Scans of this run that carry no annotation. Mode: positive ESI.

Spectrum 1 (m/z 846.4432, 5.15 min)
strong (>30%): 415.211 437.193 119.084 432.238
medium (5-30%): 416.214 135.079 281.138 433.240 417.215 120.088 438.196
weak (<5%): 147.063 136.082 129.054

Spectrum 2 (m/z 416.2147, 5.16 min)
strong (>30%): 119.084
medium (5-30%): 135.079 120.087
weak (<5%): 133.063 129.053 136.082

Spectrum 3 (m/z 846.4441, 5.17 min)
strong (>30%): 415.211 119.084 437.193 432.237
medium (5-30%): 416.214 135.079 281.138 433.242
weak (<5%): 417.216 438.198 147.062 120.087 129.052 136.081

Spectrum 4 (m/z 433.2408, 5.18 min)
strong (>30%): 119.084 135.078
medium (5-30%): 415.206 281.136 416.220 147.065 136.083
weak (<5%): 129.056 120.085 423.172 107.084 282.147 417.221 111.044 405.157 277.012 85.025 161.098 133.066 91.052 108.086 412.118

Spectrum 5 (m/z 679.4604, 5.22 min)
strong (>30%): 679.459
weak (<5%): 657.279 367.260 437.185 357.160 366.212 677.292 370.131 612.019 281.160 406.169 309.172 483.373 460.973 457.276 199.155 368.195 98.981 224.023 254.964 467.165 655.426

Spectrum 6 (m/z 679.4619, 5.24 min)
strong (>30%): 679.459
weak (<5%): 335.172 677.272 667.449 120.083 240.960 336.161 216.108 95.085 251.205 357.158 281.131 557.296 659.474 332.224 360.212 677.435 135.010 315.197 176.125 293.134 387.664

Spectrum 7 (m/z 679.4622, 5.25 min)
strong (>30%): 679.464
weak (<5%): 677.406 353.167 677.055 393.182 330.226 190.113 357.144 206.050 343.135 119.061 121.100 663.382 256.163 281.161 641.617 515.297 262.026 275.166 677.210 335.157 376.219

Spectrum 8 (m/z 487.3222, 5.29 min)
strong (>30%): 487.325
medium (5-30%): 421.136 93.070 444.148 403.128 426.142 437.189 132.959 419.186 117.067 383.151 460.197 101.021 291.011 240.977 429.256 445.281 438.196 95.085 283.167 371.145 442.161

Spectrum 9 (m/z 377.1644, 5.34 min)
strong (>30%): 257.071 377.165
medium (5-30%): 359.160 185.052 157.098 115.052 287.162 226.217 203.060 245.136 181.122 357.253 353.175 201.045 99.042 95.049 125.012 185.105 289.205 351.176 111.121 142.078

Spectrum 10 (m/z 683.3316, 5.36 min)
strong (>30%): 357.147 371.158
medium (5-30%): 358.154 680.480 372.162 679.480 133.065 153.034 393.169 134.102 311.142 378.939 658.279 295.160 305.140 371.117 344.230 353.184 367.190 200.138 339.188 413.187

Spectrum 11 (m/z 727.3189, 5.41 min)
strong (>30%): 727.319 725.336
medium (5-30%): 668.287 371.167 607.279 667.285 547.271 145.099 225.166 169.098 283.205 682.382 721.308 339.201 605.276 223.134 285.176 389.246 666.309 545.272 487.271 587.283

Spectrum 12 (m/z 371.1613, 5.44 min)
strong (>30%): 371.165
medium (5-30%): 82.070 268.263 171.116 225.151 335.046 338.737 211.168 327.204 369.188 133.033 228.088 241.052 137.002 259.052 341.143 369.286 354.338

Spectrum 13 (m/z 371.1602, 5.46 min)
strong (>30%): 371.164 346.217
medium (5-30%): 337.136 328.198 308.220 228.992 347.214 125.018 151.148 153.049 281.251 346.347 160.014 221.117 367.795

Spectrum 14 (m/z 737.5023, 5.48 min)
strong (>30%): 737.507
medium (5-30%): 733.562 419.278 734.530 450.212
weak (<5%): 94.071 178.128 150.089 369.286 499.111 661.534 675.227 679.279 353.210 625.353 729.322 735.377 389.256 734.962 735.643 188.095 336.076

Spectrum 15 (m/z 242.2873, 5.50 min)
strong (>30%): 242.284
medium (5-30%): 85.099 83.067
weak (<5%): 135.114

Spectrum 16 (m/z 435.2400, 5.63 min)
strong (>30%): 177.162 237.192 377.230 357.228 297.205
medium (5-30%): 98.983 435.244 375.222 121.103 317.211 358.226 147.116 401.202 379.213 318.211 135.114 178.158 238.200 379.169 107.084 202.016 101.093

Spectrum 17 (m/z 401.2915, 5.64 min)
strong (>30%): 399.246 249.951 181.099 211.012 367.007 134.971 336.205 252.180 310.200 327.211 115.958 311.193 344.248 361.123 261.003 293.218

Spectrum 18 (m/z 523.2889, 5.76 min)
strong (>30%): 523.293 465.238 405.226 203.175 147.115 345.203
medium (5-30%): 463.275 521.296 403.247 463.250 161.134 383.250 411.152 285.180 204.182 133.084 262.210 263.199 466.245 113.057 489.534 343.220

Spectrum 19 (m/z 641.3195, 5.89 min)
strong (>30%): 641.315
medium (5-30%): 639.346 385.179 165.881 400.259 521.269 638.434 403.266 248.090 328.877 169.031 403.287 578.844 581.308 345.243 375.181 482.211 514.178 295.166 421.225 639.301 211.136

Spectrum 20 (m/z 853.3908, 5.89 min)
strong (>30%): 853.386 439.242
medium (5-30%): 733.328 249.163 237.163 851.431 851.488 213.160 379.278 385.177 832.006 237.010 144.086 472.267 793.426 850.360 421.164 570.827 849.402 850.535 511.258 793.355

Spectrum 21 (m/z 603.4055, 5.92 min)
strong (>30%): 603.409 229.191 601.386
medium (5-30%): 529.307 145.105 159.109 467.294 421.248 283.216 347.257 171.120 101.070 527.309 117.068 201.164 268.125 569.352 109.099 349.232 361.235 147.110 161.136

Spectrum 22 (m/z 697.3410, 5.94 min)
strong (>30%): 695.361 697.350 637.325
medium (5-30%): 575.314 635.342 515.297 145.098 385.182 576.353 457.255 635.289 577.296 591.781 397.276 322.152 195.119 111.075 199.138 107.068 226.155 271.219 326.700

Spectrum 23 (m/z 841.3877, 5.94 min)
strong (>30%): 841.383 839.412
medium (5-30%): 781.356 782.373 721.351 279.213 601.300 779.380 780.395 169.098 556.316 602.193 778.351 339.236 838.380 539.269 661.345 783.374 127.073 500.264 202.033 477.991

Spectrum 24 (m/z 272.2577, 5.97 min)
strong (>30%): 230.245 272.256
medium (5-30%): 212.231 87.046 151.145 231.247 255.229 86.059 175.148 125.130 270.120 89.075
weak (<5%): 254.255 87.031 270.313 90.090 158.105 254.222 173.094 185.158

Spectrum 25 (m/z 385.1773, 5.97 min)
strong (>30%): 385.178
medium (5-30%): 383.207 359.223 133.072 79.066 285.184 184.017 84.079 161.127
weak (<5%): 220.084 363.241 171.008

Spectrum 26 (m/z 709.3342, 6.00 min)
strong (>30%): 709.343 649.323
medium (5-30%): 529.276 409.229 165.092 589.288 353.741 281.697 688.299 135.113 393.179 650.310 144.082 105.068 254.145 271.171 89.050 292.200 609.272 186.137 309.154 527.326

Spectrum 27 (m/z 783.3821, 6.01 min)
strong (>30%): 783.378 781.399 723.367
medium (5-30%): 721.373 724.359 539.298 543.296 663.343 314.251 342.232 209.121 599.325 773.525 780.856 89.058 157.108 240.180 253.182 720.365 603.312 310.193 602.356

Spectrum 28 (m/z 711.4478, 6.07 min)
strong (>30%): 709.340 709.449 711.447 649.322 89.060 133.087 589.301
medium (5-30%): 247.204 127.152 232.128 121.068 221.132 709.791 530.285 199.126 705.753 351.896 654.401 407.204 331.739 241.141 353.866

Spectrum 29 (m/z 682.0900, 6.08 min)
strong (>30%): 177.109 133.084 89.058 680.097 682.098 144.076 680.421 221.138
medium (5-30%): 210.121 674.755 333.217 135.078 178.120 634.351 175.094 287.168 495.261 551.302 232.133 407.193 265.163 680.353

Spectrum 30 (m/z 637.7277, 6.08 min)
strong (>30%): 89.060 637.730 291.229 177.111 133.088 630.408 221.141 635.337 86.105 407.218 636.085 399.258
medium (5-30%): 451.220 85.102 274.228 631.567 377.737 87.042 210.109 194.126 329.880 356.225

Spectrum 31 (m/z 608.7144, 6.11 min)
strong (>30%): 133.084 89.058 177.111 608.720 85.098
medium (5-30%): 606.723 199.126 221.137 155.097 166.091 247.204 603.035 188.101 601.372 607.059 451.230 601.039 267.175 551.275 232.129 333.216 289.182

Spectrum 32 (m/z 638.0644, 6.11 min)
strong (>30%): 133.084 89.058 638.057 636.069 177.113 85.100
medium (5-30%): 232.131 247.202 121.064 451.236 636.403 419.223 87.042 144.075 377.241 166.090 149.093 539.295 165.087 407.207 613.343 631.066

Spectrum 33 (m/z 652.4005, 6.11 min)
strong (>30%): 652.402 133.085 89.058 650.742 407.211 102.067 177.110 210.112
medium (5-30%): 85.101 451.229 646.722 221.135 361.888 647.056 291.229 232.130 419.231 146.089 320.179 166.089 645.404 276.147

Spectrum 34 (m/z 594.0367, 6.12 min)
strong (>30%): 133.085 89.058 85.100 177.110
medium (5-30%): 592.380 124.080 594.034 407.205 188.102 247.206 291.226 592.051 588.015 586.700 155.102 121.063 165.090 221.137 451.231 134.087 588.357 303.179

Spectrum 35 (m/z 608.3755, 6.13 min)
strong (>30%): 89.058 133.084 608.380 177.110 117.091 291.229 85.099
medium (5-30%): 121.063 254.144 199.125 495.257 124.079 166.089 87.042 229.193 311.201 144.074 606.731 80.053 165.087 243.152 602.692

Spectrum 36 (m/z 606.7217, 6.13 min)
strong (>30%): 133.083 89.058 177.111 121.062 606.721 247.205 451.239 291.230 131.067
medium (5-30%): 127.146 419.269 188.104 232.128 85.101 311.207 134.089 102.067 407.201 210.119 601.379 221.136 254.138

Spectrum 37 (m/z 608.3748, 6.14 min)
strong (>30%): 608.373 133.086 229.196 89.057 407.201 491.272 551.289 121.066
medium (5-30%): 529.302 291.230 177.113 144.076 601.039 210.116 606.719 243.148 131.069 188.106 289.188 199.124 247.206 221.134

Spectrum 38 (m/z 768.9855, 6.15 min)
strong (>30%): 768.988 766.508 767.008 133.084
medium (5-30%): 89.057 291.232 221.139 247.205 760.461 177.112 85.101 265.166 758.490 767.395 127.146 292.227 760.971 759.479 117.093
weak (<5%): 761.474 87.045 175.095

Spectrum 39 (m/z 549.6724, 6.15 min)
strong (>30%): 89.058 133.084 177.108 85.100 549.667 127.147 165.089 221.136 188.104 121.064
medium (5-30%): 547.368 407.204 117.089 291.227 247.203 495.261 232.133 146.092 311.198 452.233 451.232 210.112

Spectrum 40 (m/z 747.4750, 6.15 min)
strong (>30%): 747.479 89.058 133.085 744.991 744.495
medium (5-30%): 247.206 291.229 745.506 144.077 177.109 117.088 495.252 121.065 165.088 265.163 85.099 292.239 738.444 87.042 102.065 221.134 451.230

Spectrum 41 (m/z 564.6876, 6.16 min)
strong (>30%): 133.084 89.058 85.099 177.110 407.207 451.217 188.101 564.684
medium (5-30%): 221.138 210.109 355.224 131.070 232.131 121.063 558.672 165.086 557.358 560.313 87.042 166.085 289.181 557.035

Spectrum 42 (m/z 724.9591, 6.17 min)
strong (>30%): 724.960 722.480 722.982 89.058
medium (5-30%): 247.209 177.112 291.231 133.084 87.042 495.259 221.137 121.064 243.151 451.235 716.943 175.096 713.963 407.197 209.115 85.101 714.968 716.441

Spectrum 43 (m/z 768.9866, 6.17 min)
strong (>30%): 768.988 89.058 766.509 767.008 177.112 133.084
medium (5-30%): 291.230 247.208 146.091 760.463 165.091 144.075 87.045 451.227 243.151 287.174 397.240 221.137 407.210 765.496 758.501 757.986

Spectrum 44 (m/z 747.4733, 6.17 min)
strong (>30%): 747.478 133.085 89.058 744.502
medium (5-30%): 744.998 247.207 291.232 177.110 451.230 265.168 745.497 736.478 165.091 131.071 738.461 227.200 495.254 121.062 375.192 407.199 199.139 738.959

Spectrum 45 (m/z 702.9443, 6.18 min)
strong (>30%): 702.946 133.085 700.474 291.232
medium (5-30%): 89.058 700.976 177.111 247.206 221.135 694.430 131.068 124.081 451.228 149.095 227.199 134.089 691.957 692.452 243.150 121.061 85.099 144.077

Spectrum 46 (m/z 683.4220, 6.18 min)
strong (>30%): 683.413 680.933 681.433
medium (5-30%): 89.058 133.085 177.111 221.138 247.207 291.228 672.921 121.063 144.079 672.416 451.232 227.199 166.091 407.202
weak (<5%): 265.163 85.101 102.067 199.091 243.151

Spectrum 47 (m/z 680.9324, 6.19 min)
strong (>30%): 680.933 678.455 177.109 133.083 678.957
medium (5-30%): 89.058 247.203 221.137 291.232 265.161 672.922 121.063 672.421 670.446 85.100 677.407 165.092 155.097 87.043 669.946 673.428 199.124

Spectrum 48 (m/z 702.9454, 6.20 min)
strong (>30%): 702.945 133.084 700.972 89.059 700.470
medium (5-30%): 694.941 227.201 694.433 121.062 291.227 451.230 165.089 166.091 85.099 247.205 407.205 177.108 221.136 232.128 692.456 309.195 496.260

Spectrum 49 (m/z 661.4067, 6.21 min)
strong (>30%): 661.397 658.917 659.422
medium (5-30%): 133.083 89.057 227.199 650.908 147.078 247.208 177.110
weak (<5%): 291.229 658.381 659.319 221.139 232.130 265.160 166.089 165.092 121.064 650.402 243.153 659.369

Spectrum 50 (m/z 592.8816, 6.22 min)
strong (>30%): 592.879 133.084 89.058 177.112 590.408
medium (5-30%): 121.062 221.136 584.871 291.230 584.363 127.147 165.087 581.888 247.205 155.099 146.093 232.128 265.164 199.120 210.117 188.104 591.352

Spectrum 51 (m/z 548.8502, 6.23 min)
strong (>30%): 133.085 89.059 121.063 548.853 540.340 265.162 177.111 247.204 199.124 433.251
medium (5-30%): 165.088 232.132 540.848 175.148 231.207 267.174 124.080 243.152 491.307 121.099 411.277 127.147

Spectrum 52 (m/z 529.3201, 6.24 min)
strong (>30%): 529.317
medium (5-30%): 89.058 518.335 165.091 526.831 227.198 177.112 133.084 228.200 127.145 291.225 199.125 121.062 144.075 243.160 247.204 155.067 221.140 311.204 411.261 451.233 471.297

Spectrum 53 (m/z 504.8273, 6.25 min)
strong (>30%): 89.058 133.084 121.063 496.824 496.312
medium (5-30%): 503.294 177.111 221.136 199.127 127.148 227.198 87.042 433.724 210.116 311.204 292.236 272.158 254.143 433.254 85.099 291.238 504.833

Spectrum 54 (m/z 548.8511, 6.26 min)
strong (>30%): 89.059 548.849 133.084 540.341 177.111 199.127 491.292 165.094 121.061
medium (5-30%): 537.866 431.272 127.146 232.212 451.224 85.100 525.294 371.250 493.278 161.131 243.148 199.099 247.199

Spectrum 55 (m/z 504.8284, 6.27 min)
strong (>30%): 127.147 133.084 89.058 496.308 291.233 433.754 433.244 451.229 165.086 247.204 177.112 121.064 331.179 221.138
medium (5-30%): 209.115 504.828 117.088 265.138 102.065 188.102 131.032 355.728

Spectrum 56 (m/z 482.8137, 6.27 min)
strong (>30%): 133.087 89.057 147.078 85.100 227.205 166.091 121.063 188.106 87.042 407.195 411.729 135.077 385.188
medium (5-30%): 472.322 105.042 407.180 471.808 247.213 413.273 113.057 165.092 210.113

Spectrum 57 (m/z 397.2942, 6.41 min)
strong (>30%): 271.152
medium (5-30%): 133.081 165.089 121.066 272.151 397.289 247.208 89.055 127.145 147.082 355.188 177.111 151.114 86.103
weak (<5%): 149.136 85.102 81.028 209.129 395.228 395.293 250.215 348.146

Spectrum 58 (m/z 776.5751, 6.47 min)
strong (>30%): 776.579 89.058
medium (5-30%): 133.085 177.109 759.551 774.465 189.160 144.074 760.555 241.201 90.063 85.100 111.113 203.132 209.119 547.360 169.187 254.127 397.237 585.428 763.156 772.782

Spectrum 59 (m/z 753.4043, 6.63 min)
strong (>30%): 753.406 751.435 751.519
medium (5-30%): 453.300 693.380 513.312 631.344 633.349 742.451 694.395 144.083 573.353 574.341 337.154 350.716 602.868 133.105 349.963 86.095 199.122 431.327 572.360

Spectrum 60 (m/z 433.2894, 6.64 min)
strong (>30%): 433.293
medium (5-30%): 98.983 431.236 282.289 138.987
weak (<5%): 267.170 297.301 309.278 155.010 171.064 89.061 431.089 119.085 398.790 293.132

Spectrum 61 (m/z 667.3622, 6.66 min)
strong (>30%): 667.368 665.388
medium (5-30%): 664.479 605.372 607.354 547.322 485.328 487.303 664.426 663.469 611.318 488.338 166.066 665.452 337.161 136.124 399.670 490.786 507.592 651.391 665.313 609.419

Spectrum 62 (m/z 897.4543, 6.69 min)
strong (>30%): 897.452 895.602 895.466
medium (5-30%): 837.422 717.396 657.356 535.350 839.424 147.111 715.388 173.126 182.062 598.359 835.444 837.503 656.387 227.146 777.425 562.365 119.088 540.321 271.163

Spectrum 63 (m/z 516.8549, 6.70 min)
strong (>30%): 508.341 177.114 144.075 457.155 509.866 272.262 451.244 232.129
medium (5-30%): 219.126 474.306 155.095 186.117 237.067 83.085 117.090 289.207 307.232 319.165 513.506 89.055 178.113 188.101

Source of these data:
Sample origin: Homo sapiens
MS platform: maXis impact HD
Sample: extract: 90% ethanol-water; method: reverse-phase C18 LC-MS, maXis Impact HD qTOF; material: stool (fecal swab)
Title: American Gut Phase 1 - Metabolomics
Accession: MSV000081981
